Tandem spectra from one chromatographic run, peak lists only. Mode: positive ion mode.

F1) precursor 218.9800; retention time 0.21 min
over 25%: m/z 218.984
5 to 25%: m/z 190.989	200.973
up to 5%: m/z 84.960	134.999	153.009	162.994	172.978	182.961	191.989	201.974

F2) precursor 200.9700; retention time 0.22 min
over 25%: m/z 190.989
5 to 25%: m/z 84.960	116.988	134.999	153.009	162.994	172.978	191.990	200.973

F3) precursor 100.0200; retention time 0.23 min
over 25%: m/z 58.998	77.008	82.014
5 to 25%: m/z 56.050
up to 5%: m/z 83.014	95.019

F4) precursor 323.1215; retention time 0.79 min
over 25%: m/z 323.122
5 to 25%: m/z 51.019	63.889	70.065	84.081	93.877	99.934	130.086	252.306	260.292
up to 5%: m/z 57.049	68.994

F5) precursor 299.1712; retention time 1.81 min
over 25%: m/z 299.171
5 to 25%: m/z 53.958	90.034	95.996	101.060	123.067	199.086	239.936

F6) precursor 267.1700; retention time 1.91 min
over 25%: m/z 267.170
5 to 25%: m/z 192.911	248.901
up to 5%: m/z 84.960	134.096	150.092

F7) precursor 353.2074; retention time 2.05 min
over 25%: m/z 353.207
5 to 25%: m/z 56.908	62.019	70.066	84.081	89.042	90.964	224.902	229.137

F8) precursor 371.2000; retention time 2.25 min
over 25%: m/z 371.197
5 to 25%: m/z 64.072	66.955	70.066	84.081	86.096	130.086	147.160	171.786	310.168

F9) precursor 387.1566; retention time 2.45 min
over 25%: m/z 387.154
5 to 25%: m/z 70.066	84.081	86.097	89.060	116.071	133.086	343.132	381.882
up to 5%: m/z 86.884	107.984	115.967	276.080

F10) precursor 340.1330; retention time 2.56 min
over 25%: m/z 215.072	216.080	340.132
5 to 25%: m/z 197.062	198.069
up to 5%: m/z 84.081

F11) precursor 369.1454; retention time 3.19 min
over 25%: m/z 369.146
5 to 25%: m/z 239.083
up to 5%: m/z 65.044	244.309	347.894

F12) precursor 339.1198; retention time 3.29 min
over 25%: m/z 339.122
5 to 25%: m/z 81.070	120.081
up to 5%: m/z 75.027	76.011	123.044

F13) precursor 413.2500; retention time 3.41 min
over 25%: m/z 413.251
5 to 25%: m/z 221.166
up to 5%: m/z 59.050	70.065	131.070	145.123	234.748	395.240

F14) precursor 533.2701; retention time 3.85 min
over 25%: m/z 160.035	533.274
5 to 25%: m/z 273.119	451.328

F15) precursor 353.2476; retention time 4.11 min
over 25%: m/z 211.149	335.238	353.250
5 to 25%: m/z 93.070	119.086	129.070	130.947	145.101	197.132	209.133	252.188	253.158	271.168	317.228

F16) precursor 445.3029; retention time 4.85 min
over 25%: m/z 445.304
5 to 25%: m/z 75.027	153.100
up to 5%: m/z 53.928	135.020	156.989	161.133	419.343

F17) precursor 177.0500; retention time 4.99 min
over 25%: m/z 149.023
5 to 25%: m/z 58.066	119.049
up to 5%: m/z 88.021

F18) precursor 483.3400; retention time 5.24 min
over 25%: m/z 413.306	483.346
5 to 25%: m/z 64.978	255.206	298.218	431.316

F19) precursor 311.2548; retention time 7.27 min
over 25%: m/z 311.255
5 to 25%: m/z 184.889
up to 5%: m/z 153.950	203.073	268.975

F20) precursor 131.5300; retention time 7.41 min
over 25%: m/z 88.004	97.010
5 to 25%: m/z 87.004	89.002	98.007	113.964	115.964
up to 5%: m/z 111.021	117.960

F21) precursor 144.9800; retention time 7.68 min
over 25%: m/z 121.966
5 to 25%: m/z 62.930	103.956	144.982

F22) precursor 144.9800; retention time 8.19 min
over 25%: m/z 121.966
5 to 25%: m/z 62.930	103.956	144.982

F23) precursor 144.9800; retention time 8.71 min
over 25%: m/z 121.966
5 to 25%: m/z 62.929	103.956	144.982

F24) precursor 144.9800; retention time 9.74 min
over 25%: m/z 121.966
5 to 25%: m/z 62.930	103.956	144.982

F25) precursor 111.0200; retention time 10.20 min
over 25%: m/z 69.045	70.066

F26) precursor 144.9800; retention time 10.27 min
over 25%: m/z 121.966
5 to 25%: m/z 62.930	103.956	144.982

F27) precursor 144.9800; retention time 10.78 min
over 25%: m/z 121.966
5 to 25%: m/z 62.929	103.956	144.982

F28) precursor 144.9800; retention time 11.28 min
over 25%: m/z 121.966
5 to 25%: m/z 62.929	103.956	144.982

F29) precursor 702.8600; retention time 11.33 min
over 25%: m/z 90.977	158.964	226.952
5 to 25%: m/z 59.050	349.840	371.409	412.763
up to 5%: m/z 102.116	133.060	605.738

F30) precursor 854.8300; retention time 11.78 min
over 25%: m/z 64.978	174.953	200.952	310.927	378.915
5 to 25%: m/z 90.977	242.941	448.476	469.561	531.379	760.386
up to 5%: m/z 515.104	604.979	612.902

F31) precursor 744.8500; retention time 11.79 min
over 25%: m/z 64.978	200.952	336.927
5 to 25%: m/z 404.914
up to 5%: m/z 90.977	158.965	226.952

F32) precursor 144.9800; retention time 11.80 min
over 25%: m/z 121.966
5 to 25%: m/z 62.930	103.956	144.982

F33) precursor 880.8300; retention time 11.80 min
over 25%: m/z 64.978	200.952	336.926
5 to 25%: m/z 90.977	158.965	226.952
up to 5%: m/z 282.768	324.935	404.914	465.553

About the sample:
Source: Rattus norvegicus
MS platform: Q Exactive
Preparation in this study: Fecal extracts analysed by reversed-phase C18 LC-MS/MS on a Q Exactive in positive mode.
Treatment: control diet
Material: feces
Study: ONR Primary - Rat - fecal
Keywords: ONR, Stool, metabolomics, sleep, GNPS
Repository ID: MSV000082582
